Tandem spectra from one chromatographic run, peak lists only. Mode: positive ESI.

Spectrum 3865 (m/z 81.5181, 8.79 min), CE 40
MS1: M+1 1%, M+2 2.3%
69.9194, 5 | 64.9819, 7 | 56.9651, 100

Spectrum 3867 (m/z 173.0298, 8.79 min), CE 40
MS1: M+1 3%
150.0139, 73 | 149.9398, 13 | 148.9771, 52 | 125.9607, 24 | 122.0192, 100 | 107.9504, 18 | 99.0033, 47 | 97.0076, 13 | 90.9031, 23 | 71.9294, 22

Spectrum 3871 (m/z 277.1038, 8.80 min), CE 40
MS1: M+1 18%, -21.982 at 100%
277.1026, 100 | 189.0506, 52 | 84.9602, 69 | 83.0121, 52 | 50.9083, 44

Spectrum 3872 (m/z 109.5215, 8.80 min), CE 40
96.0094, 27 | 90.9477, 4 | 87.0040, 100 | 86.0063, 4 | 77.9989, 4 | 72.9372, 6

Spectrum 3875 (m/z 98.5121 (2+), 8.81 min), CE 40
131.9747, 50 | 113.9638, 67 | 96.0096, 41 | 90.9474, 13 | 87.0040, 99 | 76.5153, 38 | 72.0446, 21 | 67.5100, 15 | 57.0449, 23 | 56.9650, 100

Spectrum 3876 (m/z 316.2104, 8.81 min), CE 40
280.7782, 93 | 161.1482, 100 | 156.2944, 93 | 115.5697, 76

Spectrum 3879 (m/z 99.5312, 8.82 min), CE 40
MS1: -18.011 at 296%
87.0041, 31 | 83.0126, 22 | 56.9651, 100

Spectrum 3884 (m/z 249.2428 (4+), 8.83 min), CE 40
630.8759, 28 | 529.5872, 24 | 266.1888, 23 | 203.9379, 35 | 161.1003, 25 | 140.1435, 100 | 95.3755, 23 | 84.9598, 30 | 76.5099, 24 | 72.5240, 26

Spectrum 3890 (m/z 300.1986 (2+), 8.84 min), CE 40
534.0253, 100 | 472.0088, 92 | 231.5623, 88 | 126.2383, 77 | 117.7400, 75 | 102.0912, 89 | 92.3239, 72 | 65.4113, 97 | 61.3000, 81 | 50.6775, 78

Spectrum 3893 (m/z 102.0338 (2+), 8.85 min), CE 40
88.0231, 36 | 85.5206, 7 | 79.0179, 34 | 76.5151, 58 | 70.0126, 5 | 67.5100, 47 | 61.0398, 6 | 60.0448, 16 | 58.5048, 11 | 56.9651, 100

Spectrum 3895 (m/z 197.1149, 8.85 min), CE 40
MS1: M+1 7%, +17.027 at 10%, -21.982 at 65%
197.1154, 36 | 144.9661, 36 | 103.1134, 21 | 74.9311, 100 | 72.9373, 21

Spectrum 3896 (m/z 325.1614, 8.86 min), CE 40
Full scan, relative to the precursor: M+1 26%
311.8443, 96 | 269.8347, 93 | 155.9695, 90 | 81.0659, 100 | 75.0103, 93

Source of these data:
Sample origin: Canis lupus familiaris
MS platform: Thermo Q Exactive Orbitrap
Sample: material: serum; chromatography: Reversed phase; ACE Excel 2 C18-PFP (100 x 2.1mm, 2um)
Title: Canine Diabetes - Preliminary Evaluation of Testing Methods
